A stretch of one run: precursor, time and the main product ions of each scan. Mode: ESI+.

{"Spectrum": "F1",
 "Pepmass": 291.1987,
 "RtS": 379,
 "peak_list": [[109.9911, 5], [126.0241, 6], [128.0038, 7], [142.9900, 10], [146.0126, 11], [166.0551, 6], [221.1253, 5], [223.1385, 29], [225.1565, 10], [241.1470, 25], [242.1529, 8], [243.1660, 10], [254.2150, 11], [259.1614, 17], [261.1787, 7], [264.1678, 6], [266.1461, 8], [266.1817, 100], [267.1859, 10], [282.1714, 6], [284.1904, 94], [285.1971, 9]]}

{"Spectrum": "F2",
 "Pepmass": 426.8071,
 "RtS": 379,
 "peak_list": [[90.0556, 33], [91.0611, 4], [95.0863, 5], [109.1036, 6], [121.0668, 6], [136.9215, 4], [223.1406, 8], [225.1539, 7], [239.1336, 5], [241.1520, 13], [243.1637, 6], [259.1609, 9], [261.1764, 4], [266.1813, 99], [267.1857, 14], [270.1749, 4], [272.2248, 12], [284.1926, 84], [285.1952, 10], [288.1820, 4], [302.2041, 38], [310.1714, 100], [311.1746, 9], [320.2188, 8], [328.1832, 69], [329.1836, 9], [346.1953, 9], [399.2159, 11]]}

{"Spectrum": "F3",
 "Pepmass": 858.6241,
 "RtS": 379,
 "peak_list": [[316.1889, 100], [317.1927, 17], [757.4785, 3], [758.4828, 10], [759.4850, 3]]}

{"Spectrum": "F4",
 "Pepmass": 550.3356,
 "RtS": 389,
 "peak_list": [[212.0951, 1], [213.0756, 1], [277.1130, 1], [287.1473, 2], [439.1873, 1], [497.7861, 1], [500.2929, 2], [500.7973, 2], [535.3218, 1], [550.3358, 100]]}

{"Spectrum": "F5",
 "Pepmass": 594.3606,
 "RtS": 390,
 "peak_list": [[87.0431, 2], [329.1547, 2], [579.3528, 2], [594.3610, 100]]}

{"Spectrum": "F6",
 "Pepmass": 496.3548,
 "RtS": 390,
 "peak_list": [[86.0987, 5], [104.1094, 25], [125.0033, 8], [184.0779, 100], [185.0815, 8], [233.1975, 2], [277.2216, 3], [313.2811, 4], [478.3419, 5], [493.3232, 4], [494.3296, 2], [496.3538, 14]]}

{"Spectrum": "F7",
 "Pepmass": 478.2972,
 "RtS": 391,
 "peak_list": [[89.0614, 4], [102.0686, 2], [121.0688, 9], [124.0836, 3], [133.0891, 5], [144.0776, 2], [147.0826, 2], [165.0963, 2], [166.0936, 1], [177.1162, 6], [200.1086, 1], [233.1952, 7], [243.1309, 1], [277.2238, 3], [287.1548, 1], [331.1842, 2], [339.2974, 5], [359.2101, 1], [363.1893, 2], [407.2164, 5], [419.2369, 2], [451.2433, 7], [452.2543, 2], [463.2598, 2], [475.2880, 8], [475.7876, 6], [476.2964, 2], [478.2947, 100]]}

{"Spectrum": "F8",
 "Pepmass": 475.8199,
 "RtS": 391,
 "peak_list": [[89.0623, 47], [93.0716, 16], [121.0674, 100], [133.0894, 85], [144.0800, 14], [147.0842, 29], [163.1173, 10], [165.0942, 25], [166.0938, 23], [177.1164, 44], [233.1960, 68], [234.1999, 21], [277.2238, 35], [278.2274, 12], [303.1488, 10], [363.1855, 24], [375.2089, 12], [407.2166, 48], [451.2426, 46], [452.2447, 14]]}

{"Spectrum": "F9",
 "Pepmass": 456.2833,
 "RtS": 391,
 "peak_list": [[89.0620, 9], [121.0680, 14], [133.0888, 9], [147.0832, 5], [149.0996, 2], [165.0941, 3], [177.1175, 5], [233.0776, 2], [233.1961, 9], [243.1278, 3], [271.1629, 2], [277.2238, 4], [287.1557, 4], [363.1861, 3], [375.2081, 3], [407.2140, 9], [419.2356, 2], [451.2419, 7], [452.2486, 2], [453.2741, 15], [453.7760, 12], [454.2756, 2], [456.2817, 100]]}

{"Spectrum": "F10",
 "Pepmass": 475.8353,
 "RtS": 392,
 "peak_list": [[87.0494, 8], [89.0650, 58], [91.0601, 8], [93.0754, 12], [102.0746, 9], [119.0924, 6], [121.0723, 100], [122.0757, 8], [124.0884, 9], [133.0943, 70], [135.0902, 6], [144.0855, 7], [147.0896, 22], [149.1051, 11], [163.1215, 6], [165.1013, 32], [166.1020, 6], [177.1238, 27], [209.1296, 6], [233.2050, 51], [234.2078, 11], [277.2335, 22], [287.1665, 6], [363.2008, 11], [407.2321, 22], [408.2328, 6], [451.2614, 25], [452.2636, 6]]}

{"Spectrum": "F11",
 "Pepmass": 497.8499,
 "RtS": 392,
 "peak_list": [[73.0330, 7], [80.0597, 6], [87.0493, 8], [89.0654, 62], [91.0601, 6], [93.0755, 12], [102.0736, 19], [119.0570, 6], [119.0924, 5], [121.0723, 100], [122.0751, 6], [124.0884, 15], [133.0940, 74], [135.0895, 7], [144.0857, 5], [147.0894, 25], [149.1056, 10], [163.1219, 5], [165.1012, 34], [177.1239, 25], [184.0845, 20], [233.2049, 61], [234.2084, 8], [277.2343, 27], [363.2010, 7], [407.2306, 15], [451.2590, 13], [495.2888, 10]]}

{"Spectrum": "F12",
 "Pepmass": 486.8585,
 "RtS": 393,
 "peak_list": [[73.0328, 5], [80.0598, 6], [87.0495, 10], [89.0653, 59], [91.0598, 6], [93.0756, 12], [102.0737, 13], [103.0604, 5], [121.0723, 100], [122.0758, 10], [124.0884, 13], [133.0941, 75], [135.0892, 6], [147.0892, 32], [149.1054, 11], [155.1092, 5], [163.1219, 6], [165.1013, 32], [177.1239, 24], [209.1310, 6], [233.2049, 59], [234.2089, 12], [277.2343, 28], [278.2384, 7], [363.2029, 13], [407.2301, 26], [451.2592, 23], [452.2628, 6]]}

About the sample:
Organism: Homo sapiens
Mass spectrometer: maXis
Preparation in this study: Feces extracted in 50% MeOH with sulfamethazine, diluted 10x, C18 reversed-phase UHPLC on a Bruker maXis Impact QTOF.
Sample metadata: method: C18 RP-UHPLC, Bruker maXis Impact; extract: 50% methanol; material: feces; clinical group: HIV infection with opioid and methamphetamine addiction; treatment: with buffer
Title: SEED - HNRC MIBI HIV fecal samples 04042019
